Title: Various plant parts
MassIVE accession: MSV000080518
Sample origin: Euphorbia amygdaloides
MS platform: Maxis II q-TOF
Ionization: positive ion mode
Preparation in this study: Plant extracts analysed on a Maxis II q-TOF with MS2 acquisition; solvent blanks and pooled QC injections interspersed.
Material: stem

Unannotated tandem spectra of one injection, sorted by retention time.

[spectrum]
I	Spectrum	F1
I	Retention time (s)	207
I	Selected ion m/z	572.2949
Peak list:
pic 135.082 / 52
pic 149.098 / 64
pic 187.113 / 186
pic 225.131 / 44
pic 229.125 / 52
pic 229.160 / 155
pic 249.165 / 49
pic 257.191 / 44
pic 267.177 / 133
pic 277.158 / 52
pic 285.186 / 140
pic 295.171 / 130
pic 313.182 / 255
pic 331.194 / 86
pic 373.201 / 162
pic 433.223 / 1000
pic 434.226 / 271
pic 495.240 / 92

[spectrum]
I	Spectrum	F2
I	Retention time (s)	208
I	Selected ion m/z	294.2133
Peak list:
pic 159.119 / 26
pic 161.098 / 1000
pic 162.102 / 76
pic 171.119 / 25
pic 175.114 / 34
pic 182.085 / 33
pic 203.109 / 461
pic 204.113 / 59
pic 217.158 / 30
pic 221.119 / 283
pic 222.124 / 30
pic 235.171 / 42
pic 237.114 / 117
pic 238.139 / 34
pic 277.183 / 212
pic 278.185 / 31

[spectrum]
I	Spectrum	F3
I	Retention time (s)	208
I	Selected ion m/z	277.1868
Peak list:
pic 91.054 / 243
pic 105.068 / 222
pic 117.069 / 234
pic 149.024 / 174
pic 159.080 / 87
pic 161.097 / 301
pic 177.093 / 225
pic 179.093 / 124
pic 179.105 / 123
pic 191.087 / 82
pic 201.130 / 99
pic 203.116 / 84
pic 219.149 / 82
pic 221.120 / 1000
pic 222.124 / 168
pic 233.134 / 678
pic 235.171 / 645
pic 236.179 / 86

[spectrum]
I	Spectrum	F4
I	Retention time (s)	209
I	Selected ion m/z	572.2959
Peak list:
pic 105.033 / 62
pic 149.098 / 86
pic 187.113 / 182
pic 189.130 / 76
pic 201.128 / 58
pic 215.144 / 65
pic 225.128 / 56
pic 229.162 / 165
pic 267.177 / 154
pic 285.186 / 155
pic 295.171 / 149
pic 313.182 / 295
pic 314.185 / 55
pic 331.192 / 84
pic 373.202 / 206
pic 433.223 / 1000
pic 434.227 / 268
pic 495.238 / 120

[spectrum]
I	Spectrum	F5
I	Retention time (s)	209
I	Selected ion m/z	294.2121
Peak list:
pic 159.082 / 33
pic 159.120 / 24
pic 161.098 / 1000
pic 162.102 / 102
pic 175.113 / 45
pic 181.050 / 23
pic 203.109 / 423
pic 204.110 / 46
pic 217.161 / 27
pic 221.121 / 196
pic 235.177 / 26
pic 237.116 / 70
pic 238.116 / 38
pic 238.147 / 48
pic 277.180 / 214
pic 278.183 / 54

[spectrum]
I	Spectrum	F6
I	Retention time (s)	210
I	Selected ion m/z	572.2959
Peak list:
pic 105.034 / 70
pic 149.097 / 82
pic 187.113 / 169
pic 225.129 / 59
pic 229.126 / 56
pic 229.161 / 161
pic 257.192 / 54
pic 267.175 / 152
pic 285.187 / 188
pic 295.171 / 151
pic 313.182 / 238
pic 314.185 / 60
pic 331.191 / 100
pic 373.204 / 197
pic 374.205 / 59
pic 433.223 / 1000
pic 434.227 / 266
pic 495.238 / 76

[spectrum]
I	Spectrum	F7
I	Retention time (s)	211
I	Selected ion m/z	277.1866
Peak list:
pic 105.071 / 75
pic 117.071 / 130
pic 149.026 / 83
pic 155.085 / 55
pic 159.082 / 45
pic 159.116 / 63
pic 161.100 / 86
pic 177.092 / 52
pic 178.082 / 36
pic 183.116 / 58
pic 191.093 / 88
pic 201.132 / 39
pic 221.118 / 323
pic 222.122 / 43
pic 233.134 / 424
pic 235.169 / 310
pic 236.183 / 37
pic 277.183 / 1000

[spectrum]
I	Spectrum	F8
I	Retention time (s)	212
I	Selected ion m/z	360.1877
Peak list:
pic 83.022 / 24
pic 105.033 / 135
pic 163.078 / 1000
pic 164.081 / 133
pic 299.161 / 32

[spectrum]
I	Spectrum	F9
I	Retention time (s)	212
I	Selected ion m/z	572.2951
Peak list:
pic 105.034 / 52
pic 149.097 / 85
pic 187.113 / 200
pic 189.129 / 59
pic 201.132 / 52
pic 227.146 / 54
pic 229.124 / 52
pic 229.160 / 137
pic 267.176 / 164
pic 277.156 / 60
pic 285.187 / 148
pic 295.172 / 145
pic 313.180 / 236
pic 331.190 / 100
pic 373.203 / 172
pic 433.223 / 1000
pic 434.226 / 260
pic 495.237 / 96

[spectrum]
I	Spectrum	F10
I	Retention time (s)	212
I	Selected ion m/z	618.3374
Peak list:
pic 105.035 / 239
pic 137.097 / 126
pic 197.137 / 177
pic 211.151 / 217
pic 215.144 / 170
pic 223.151 / 132
pic 253.197 / 591
pic 263.182 / 196
pic 271.208 / 288
pic 281.191 / 844
pic 282.194 / 190
pic 299.203 / 1000
pic 300.208 / 199
pic 341.211 / 265
pic 359.221 / 278
pic 403.225 / 186
pic 481.260 / 620
pic 482.265 / 232

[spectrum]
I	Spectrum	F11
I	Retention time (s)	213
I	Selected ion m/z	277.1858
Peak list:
pic 84.082 / 84
pic 91.055 / 171
pic 105.070 / 250
pic 117.071 / 212
pic 149.027 / 187
pic 155.087 / 120
pic 159.119 / 161
pic 161.098 / 297
pic 177.091 / 137
pic 179.108 / 103
pic 191.090 / 105
pic 201.129 / 135
pic 203.107 / 159
pic 221.120 / 1000
pic 222.123 / 133
pic 233.136 / 628
pic 235.172 / 575
pic 236.173 / 100

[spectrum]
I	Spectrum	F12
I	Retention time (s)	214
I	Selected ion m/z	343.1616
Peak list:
pic 105.034 / 296
pic 106.038 / 25
pic 163.077 / 1000
pic 164.078 / 117
pic 221.126 / 21
pic 326.016 / 24

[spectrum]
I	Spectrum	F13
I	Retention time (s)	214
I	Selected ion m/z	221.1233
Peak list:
pic 161.098 / 1000
pic 162.101 / 125
pic 175.113 / 58
pic 203.107 / 73

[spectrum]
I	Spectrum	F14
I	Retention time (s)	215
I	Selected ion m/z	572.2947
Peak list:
pic 149.099 / 64
pic 187.114 / 108
pic 201.130 / 47
pic 227.146 / 85
pic 229.124 / 60
pic 229.160 / 151
pic 239.147 / 44
pic 267.177 / 164
pic 277.161 / 46
pic 285.187 / 151
pic 295.170 / 101
pic 313.182 / 315
pic 314.182 / 51
pic 331.191 / 101
pic 373.203 / 168
pic 433.223 / 1000
pic 434.226 / 245
pic 495.244 / 83

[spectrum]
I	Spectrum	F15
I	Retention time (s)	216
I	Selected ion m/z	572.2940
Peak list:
pic 149.099 / 104
pic 181.088 / 76
pic 187.114 / 162
pic 189.132 / 63
pic 201.130 / 56
pic 225.129 / 57
pic 229.127 / 60
pic 229.160 / 153
pic 249.165 / 69
pic 267.175 / 133
pic 285.185 / 181
pic 295.169 / 175
pic 313.180 / 226
pic 331.193 / 86
pic 373.200 / 219
pic 433.223 / 1000
pic 434.227 / 315
pic 495.237 / 106

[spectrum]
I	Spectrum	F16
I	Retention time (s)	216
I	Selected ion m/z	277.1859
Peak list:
pic 91.055 / 244
pic 105.070 / 297
pic 117.071 / 259
pic 149.025 / 295
pic 159.082 / 121
pic 159.119 / 216
pic 161.100 / 418
pic 177.092 / 137
pic 179.112 / 167
pic 183.119 / 200
pic 191.087 / 110
pic 201.128 / 133
pic 217.161 / 109
pic 221.118 / 776
pic 222.124 / 112
pic 233.133 / 771
pic 235.172 / 1000
pic 236.173 / 213

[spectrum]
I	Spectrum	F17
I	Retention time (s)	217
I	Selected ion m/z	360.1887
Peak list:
pic 105.033 / 132
pic 163.077 / 1000
pic 164.080 / 124

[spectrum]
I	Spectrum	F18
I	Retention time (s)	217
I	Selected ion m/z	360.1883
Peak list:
pic 105.034 / 121
pic 163.077 / 1000
pic 164.080 / 120

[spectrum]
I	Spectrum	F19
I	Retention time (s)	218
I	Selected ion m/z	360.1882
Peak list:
pic 105.034 / 106
pic 163.077 / 1000
pic 164.081 / 112
pic 299.165 / 28

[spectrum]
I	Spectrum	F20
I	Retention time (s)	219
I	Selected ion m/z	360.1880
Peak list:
pic 105.034 / 109
pic 163.078 / 1000
pic 164.081 / 116
pic 299.164 / 23

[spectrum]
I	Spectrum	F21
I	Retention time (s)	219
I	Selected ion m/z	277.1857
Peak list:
pic 91.056 / 34
pic 105.071 / 72
pic 149.026 / 65
pic 159.119 / 118
pic 161.099 / 107
pic 173.133 / 28
pic 175.116 / 36
pic 179.110 / 25
pic 183.120 / 45
pic 191.088 / 45
pic 201.130 / 35
pic 203.106 / 46
pic 221.120 / 436
pic 222.123 / 76
pic 233.135 / 157
pic 235.172 / 325
pic 236.175 / 43
pic 277.182 / 1000

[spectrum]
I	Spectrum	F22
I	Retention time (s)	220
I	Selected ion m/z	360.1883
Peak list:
pic 105.034 / 121
pic 163.078 / 1000
pic 164.081 / 108

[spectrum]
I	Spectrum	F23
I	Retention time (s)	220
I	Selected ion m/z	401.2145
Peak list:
pic 89.061 / 156
pic 121.097 / 158
pic 137.102 / 199
pic 163.078 / 729
pic 190.980 / 144
pic 211.107 / 142
pic 217.122 / 153
pic 235.135 / 205
pic 269.158 / 147
pic 288.936 / 151
pic 295.170 / 711
pic 296.172 / 492
pic 299.166 / 269
pic 313.182 / 1000
pic 314.174 / 174
pic 356.876 / 151
pic 383.231 / 149
pic 383.286 / 210

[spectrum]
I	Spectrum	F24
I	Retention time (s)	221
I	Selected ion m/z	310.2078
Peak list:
pic 105.070 / 60
pic 137.099 / 29
pic 173.101 / 22
pic 177.094 / 21
pic 219.104 / 72
pic 237.116 / 102
pic 238.118 / 28
pic 247.173 / 34
pic 257.153 / 26
pic 265.187 / 23
pic 275.163 / 32
pic 277.160 / 35
pic 293.177 / 1000
pic 294.180 / 176
pic 295.173 / 69

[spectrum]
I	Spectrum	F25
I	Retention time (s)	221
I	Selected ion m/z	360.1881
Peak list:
pic 105.034 / 117
pic 163.078 / 1000
pic 164.081 / 121

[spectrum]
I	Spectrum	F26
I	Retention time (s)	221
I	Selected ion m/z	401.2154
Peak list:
pic 71.051 / 204
pic 88.076 / 153
pic 106.032 / 204
pic 111.092 / 153
pic 163.076 / 1000
pic 164.086 / 204
pic 201.131 / 182
pic 244.138 / 156
pic 277.159 / 180
pic 295.173 / 863
pic 296.176 / 420
pic 297.169 / 199
pic 303.290 / 192
pic 313.182 / 765
pic 317.167 / 388
pic 380.360 / 161
pic 383.221 / 774
pic 384.239 / 336

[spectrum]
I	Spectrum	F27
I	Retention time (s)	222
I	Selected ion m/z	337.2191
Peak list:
pic 159.116 / 23
pic 161.098 / 737
pic 162.100 / 93
pic 163.079 / 23
pic 203.109 / 600
pic 204.114 / 38
pic 217.169 / 21
pic 219.178 / 25
pic 221.120 / 337
pic 222.120 / 50
pic 235.171 / 90
pic 259.169 / 40
pic 277.182 / 1000
pic 278.188 / 202

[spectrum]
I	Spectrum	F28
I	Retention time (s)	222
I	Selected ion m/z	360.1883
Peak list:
pic 105.034 / 122
pic 163.078 / 1000
pic 164.081 / 107

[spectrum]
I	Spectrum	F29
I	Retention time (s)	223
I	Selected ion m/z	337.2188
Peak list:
pic 125.097 / 20
pic 161.098 / 757
pic 162.101 / 119
pic 203.108 / 526
pic 204.116 / 46
pic 219.173 / 26
pic 221.120 / 317
pic 222.119 / 26
pic 235.169 / 88
pic 277.182 / 1000
pic 278.184 / 216
pic 279.191 / 23
pic 321.231 / 22

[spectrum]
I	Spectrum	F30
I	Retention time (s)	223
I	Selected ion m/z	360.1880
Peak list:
pic 105.034 / 121
pic 163.078 / 1000
pic 164.080 / 124

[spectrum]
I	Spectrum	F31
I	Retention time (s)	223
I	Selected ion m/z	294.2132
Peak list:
pic 105.069 / 27
pic 159.118 / 33
pic 161.098 / 1000
pic 162.102 / 91
pic 175.115 / 26
pic 181.052 / 21
pic 183.117 / 20
pic 203.109 / 489
pic 204.113 / 78
pic 209.120 / 22
pic 217.163 / 33
pic 221.120 / 226
pic 222.122 / 35
pic 235.172 / 26
pic 237.115 / 69
pic 238.147 / 67
pic 277.183 / 241
pic 278.186 / 36

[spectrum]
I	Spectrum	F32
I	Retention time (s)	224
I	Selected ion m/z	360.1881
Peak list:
pic 105.034 / 130
pic 163.077 / 1000
pic 164.080 / 127

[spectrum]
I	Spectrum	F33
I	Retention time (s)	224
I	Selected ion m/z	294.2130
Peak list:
pic 105.071 / 30
pic 159.117 / 21
pic 161.098 / 1000
pic 162.103 / 106
pic 175.114 / 37
pic 201.129 / 28
pic 203.109 / 500
pic 204.113 / 57
pic 209.118 / 24
pic 217.164 / 37
pic 221.119 / 303
pic 222.123 / 48
pic 235.172 / 23
pic 237.115 / 83
pic 238.147 / 67
pic 277.182 / 254
pic 278.185 / 38

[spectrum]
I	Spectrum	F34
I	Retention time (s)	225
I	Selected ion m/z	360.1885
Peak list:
pic 105.034 / 116
pic 163.078 / 1000
pic 164.080 / 112

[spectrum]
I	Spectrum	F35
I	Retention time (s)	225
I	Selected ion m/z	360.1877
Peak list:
pic 105.034 / 129
pic 163.078 / 1000
pic 164.080 / 127

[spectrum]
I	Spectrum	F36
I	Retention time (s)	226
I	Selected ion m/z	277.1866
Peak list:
pic 84.080 / 102
pic 91.056 / 321
pic 105.070 / 585
pic 117.071 / 190
pic 131.088 / 102
pic 149.023 / 326
pic 155.089 / 148
pic 159.119 / 238
pic 160.124 / 134
pic 161.098 / 397
pic 162.100 / 108
pic 177.089 / 157
pic 191.094 / 145
pic 201.131 / 228
pic 203.107 / 194
pic 221.118 / 1000
pic 233.134 / 774
pic 235.171 / 925

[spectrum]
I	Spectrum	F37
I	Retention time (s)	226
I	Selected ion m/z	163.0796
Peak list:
pic 69.906 / 24
pic 77.040 / 26
pic 84.961 / 30
pic 88.923 / 23
pic 91.882 / 24
pic 105.013 / 25
pic 105.034 / 1000
pic 106.037 / 90
pic 126.947 / 28
pic 145.002 / 26
pic 147.080 / 32
pic 163.077 / 882

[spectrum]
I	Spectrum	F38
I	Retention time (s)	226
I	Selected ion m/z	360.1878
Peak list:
pic 105.034 / 132
pic 163.077 / 1000
pic 164.080 / 125

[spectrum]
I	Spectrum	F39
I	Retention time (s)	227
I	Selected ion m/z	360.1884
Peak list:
pic 105.034 / 127
pic 163.077 / 1000
pic 164.080 / 130

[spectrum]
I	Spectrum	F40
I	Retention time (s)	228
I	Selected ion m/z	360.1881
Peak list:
pic 105.034 / 117
pic 163.077 / 1000
pic 164.080 / 118

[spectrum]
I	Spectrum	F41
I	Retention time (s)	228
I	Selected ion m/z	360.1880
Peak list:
pic 105.034 / 107
pic 163.077 / 1000
pic 164.080 / 142

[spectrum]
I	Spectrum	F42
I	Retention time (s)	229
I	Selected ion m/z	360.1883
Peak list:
pic 105.034 / 113
pic 163.077 / 1000
pic 164.080 / 113

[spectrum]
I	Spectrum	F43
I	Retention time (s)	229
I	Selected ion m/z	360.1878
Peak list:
pic 105.034 / 127
pic 163.077 / 1000
pic 164.080 / 132

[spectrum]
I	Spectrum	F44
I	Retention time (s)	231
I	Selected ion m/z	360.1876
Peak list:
pic 105.034 / 138
pic 163.077 / 1000
pic 164.080 / 123

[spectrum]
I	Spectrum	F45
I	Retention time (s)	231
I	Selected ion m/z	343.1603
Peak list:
pic 105.034 / 227
pic 106.036 / 26
pic 163.077 / 1000
pic 164.080 / 122
pic 307.259 / 23
pic 326.016 / 23

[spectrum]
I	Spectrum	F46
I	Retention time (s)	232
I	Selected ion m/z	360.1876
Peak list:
pic 105.034 / 122
pic 163.077 / 1000
pic 164.081 / 112

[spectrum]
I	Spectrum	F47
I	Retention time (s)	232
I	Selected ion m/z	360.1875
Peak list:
pic 105.034 / 108
pic 163.077 / 1000
pic 164.080 / 120

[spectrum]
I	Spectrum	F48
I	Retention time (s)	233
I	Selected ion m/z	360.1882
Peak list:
pic 105.034 / 121
pic 163.077 / 1000
pic 164.080 / 121

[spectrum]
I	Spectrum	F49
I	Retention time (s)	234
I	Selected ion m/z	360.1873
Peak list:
pic 105.034 / 129
pic 163.077 / 1000
pic 164.080 / 131

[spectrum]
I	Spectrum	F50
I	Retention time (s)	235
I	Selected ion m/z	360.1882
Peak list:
pic 105.034 / 109
pic 163.077 / 1000
pic 164.080 / 117

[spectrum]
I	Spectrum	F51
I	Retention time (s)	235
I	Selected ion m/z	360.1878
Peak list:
pic 105.033 / 106
pic 163.077 / 1000
pic 164.080 / 119

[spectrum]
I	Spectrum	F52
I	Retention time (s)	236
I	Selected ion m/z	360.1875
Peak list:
pic 105.034 / 126
pic 163.077 / 1000
pic 164.080 / 129

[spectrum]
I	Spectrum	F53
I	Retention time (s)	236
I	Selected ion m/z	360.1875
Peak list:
pic 105.034 / 103
pic 163.078 / 1000
pic 164.081 / 126

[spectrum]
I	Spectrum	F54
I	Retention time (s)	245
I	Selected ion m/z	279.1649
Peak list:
pic 105.070 / 30
pic 117.071 / 35
pic 149.024 / 1000
pic 150.030 / 45
pic 167.033 / 40
pic 191.093 / 42
pic 233.135 / 142
pic 234.136 / 47

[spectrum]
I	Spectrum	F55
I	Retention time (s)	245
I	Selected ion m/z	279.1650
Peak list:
pic 91.053 / 22
pic 105.071 / 57
pic 117.069 / 22
pic 149.024 / 1000
pic 150.029 / 63
pic 179.087 / 22
pic 233.136 / 94
pic 234.136 / 24

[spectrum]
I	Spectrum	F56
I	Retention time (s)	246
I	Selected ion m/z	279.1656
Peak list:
pic 105.070 / 23
pic 117.071 / 20
pic 149.025 / 1000
pic 150.029 / 69
pic 167.034 / 56
pic 191.084 / 26
pic 233.136 / 97
pic 234.139 / 21

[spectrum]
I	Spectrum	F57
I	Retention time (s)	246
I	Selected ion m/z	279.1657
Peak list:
pic 105.069 / 24
pic 117.071 / 22
pic 149.025 / 1000
pic 150.027 / 55
pic 167.037 / 48
pic 191.088 / 28
pic 205.100 / 21
pic 233.133 / 78
pic 234.136 / 32

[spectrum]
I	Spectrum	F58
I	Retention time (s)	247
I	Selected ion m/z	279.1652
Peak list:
pic 91.054 / 24
pic 117.070 / 32
pic 149.024 / 1000
pic 150.028 / 79
pic 155.086 / 20
pic 167.035 / 28
pic 205.089 / 37
pic 233.134 / 73
pic 234.139 / 28

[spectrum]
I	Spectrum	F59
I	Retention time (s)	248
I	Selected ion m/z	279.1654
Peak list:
pic 117.069 / 38
pic 149.025 / 1000
pic 150.027 / 89
pic 167.034 / 38
pic 233.133 / 137
pic 234.138 / 27

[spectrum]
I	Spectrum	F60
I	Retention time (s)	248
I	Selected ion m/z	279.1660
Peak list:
pic 91.053 / 21
pic 105.072 / 27
pic 117.069 / 39
pic 149.025 / 1000
pic 150.029 / 59
pic 167.037 / 40
pic 205.090 / 32
pic 233.136 / 110
pic 234.139 / 25

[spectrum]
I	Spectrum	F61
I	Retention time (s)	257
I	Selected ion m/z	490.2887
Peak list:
pic 225.131 / 24
pic 255.139 / 29
pic 267.177 / 59
pic 277.161 / 31
pic 285.184 / 25
pic 295.169 / 173
pic 296.172 / 42
pic 313.181 / 1000
pic 314.185 / 222
pic 355.189 / 26
pic 473.254 / 72

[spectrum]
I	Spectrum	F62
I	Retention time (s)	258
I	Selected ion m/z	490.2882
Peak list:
pic 225.130 / 24
pic 249.164 / 24
pic 255.137 / 24
pic 267.176 / 57
pic 277.157 / 24
pic 285.186 / 27
pic 295.171 / 173
pic 296.172 / 42
pic 313.181 / 1000
pic 314.184 / 209
pic 315.188 / 26
pic 473.253 / 42

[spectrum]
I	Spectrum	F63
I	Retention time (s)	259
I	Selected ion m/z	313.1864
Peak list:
pic 121.100 / 208
pic 149.020 / 211
pic 173.135 / 272
pic 182.116 / 256
pic 183.122 / 293
pic 189.126 / 242
pic 191.107 / 202
pic 199.119 / 240
pic 201.094 / 275
pic 207.119 / 198
pic 212.119 / 338
pic 215.150 / 219
pic 225.129 / 339
pic 235.146 / 283
pic 267.178 / 568
pic 285.188 / 533
pic 295.172 / 1000
pic 296.172 / 323

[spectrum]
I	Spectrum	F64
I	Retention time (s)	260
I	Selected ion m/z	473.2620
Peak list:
pic 147.082 / 117
pic 159.085 / 114
pic 183.123 / 59
pic 197.094 / 68
pic 211.109 / 64
pic 217.123 / 58
pic 225.124 / 128
pic 251.142 / 103
pic 253.119 / 64
pic 267.205 / 113
pic 277.157 / 178
pic 285.185 / 82
pic 295.167 / 265
pic 296.177 / 117
pic 313.181 / 1000
pic 314.192 / 157
pic 395.212 / 62
pic 439.314 / 74

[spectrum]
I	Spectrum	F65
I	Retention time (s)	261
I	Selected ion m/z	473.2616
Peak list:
pic 83.050 / 57
pic 171.072 / 48
pic 197.136 / 78
pic 208.122 / 50
pic 215.105 / 51
pic 221.096 / 51
pic 225.120 / 51
pic 249.166 / 79
pic 267.176 / 112
pic 285.144 / 54
pic 295.168 / 292
pic 296.175 / 61
pic 313.183 / 1000
pic 314.185 / 167
pic 315.188 / 57
pic 355.195 / 79
pic 413.271 / 61
pic 473.256 / 524

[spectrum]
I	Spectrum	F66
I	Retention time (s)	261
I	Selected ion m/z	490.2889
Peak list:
pic 83.050 / 20
pic 253.123 / 20
pic 267.177 / 50
pic 277.162 / 33
pic 285.187 / 34
pic 295.172 / 201
pic 296.176 / 40
pic 313.182 / 1000
pic 314.185 / 250
pic 355.189 / 21
pic 473.253 / 52

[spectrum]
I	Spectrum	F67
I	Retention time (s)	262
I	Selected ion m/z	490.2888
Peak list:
pic 83.048 / 22
pic 225.128 / 20
pic 267.175 / 59
pic 277.160 / 33
pic 285.183 / 24
pic 295.171 / 201
pic 296.174 / 42
pic 313.182 / 1000
pic 314.186 / 239
pic 315.187 / 27
pic 355.190 / 23
pic 473.253 / 60
pic 474.255 / 23

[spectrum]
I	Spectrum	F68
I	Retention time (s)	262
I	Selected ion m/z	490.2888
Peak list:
pic 267.178 / 49
pic 277.161 / 25
pic 285.186 / 35
pic 295.171 / 173
pic 296.174 / 45
pic 313.181 / 1000
pic 314.185 / 227
pic 315.186 / 28
pic 395.224 / 21
pic 473.253 / 54

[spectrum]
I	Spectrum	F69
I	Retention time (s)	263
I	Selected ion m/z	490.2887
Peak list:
pic 253.124 / 25
pic 267.176 / 81
pic 277.159 / 28
pic 285.188 / 34
pic 295.170 / 223
pic 296.173 / 31
pic 313.181 / 1000
pic 314.186 / 244
pic 315.188 / 29
pic 355.188 / 21
pic 473.254 / 73

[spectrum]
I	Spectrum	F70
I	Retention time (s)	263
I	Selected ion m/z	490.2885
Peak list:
pic 211.113 / 24
pic 267.176 / 59
pic 277.159 / 32
pic 285.187 / 29
pic 295.170 / 206
pic 296.172 / 46
pic 313.181 / 1000
pic 314.184 / 248
pic 355.189 / 22
pic 473.251 / 61
pic 474.253 / 24

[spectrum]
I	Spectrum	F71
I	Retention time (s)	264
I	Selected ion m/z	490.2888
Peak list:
pic 83.049 / 30
pic 267.177 / 58
pic 277.159 / 25
pic 285.187 / 24
pic 295.171 / 174
pic 296.175 / 38
pic 313.181 / 1000
pic 314.184 / 240
pic 315.188 / 26
pic 355.191 / 21
pic 473.253 / 73

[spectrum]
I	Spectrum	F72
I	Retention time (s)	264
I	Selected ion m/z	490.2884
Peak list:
pic 267.175 / 63
pic 277.159 / 30
pic 285.186 / 29
pic 295.170 / 202
pic 296.173 / 45
pic 313.182 / 1000
pic 314.185 / 218
pic 315.186 / 34
pic 473.253 / 74
pic 474.255 / 22

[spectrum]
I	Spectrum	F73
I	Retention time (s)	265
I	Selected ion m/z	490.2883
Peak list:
pic 253.124 / 23
pic 267.174 / 66
pic 277.161 / 35
pic 295.170 / 215
pic 296.175 / 47
pic 313.181 / 1000
pic 314.185 / 227
pic 315.187 / 30
pic 355.193 / 24
pic 473.253 / 68

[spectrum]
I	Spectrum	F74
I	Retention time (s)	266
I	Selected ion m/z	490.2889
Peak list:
pic 267.176 / 64
pic 268.180 / 21
pic 277.159 / 31
pic 285.186 / 26
pic 295.171 / 199
pic 296.174 / 40
pic 313.181 / 1000
pic 314.185 / 248
pic 315.186 / 33
pic 355.193 / 21
pic 473.251 / 76
pic 474.258 / 21
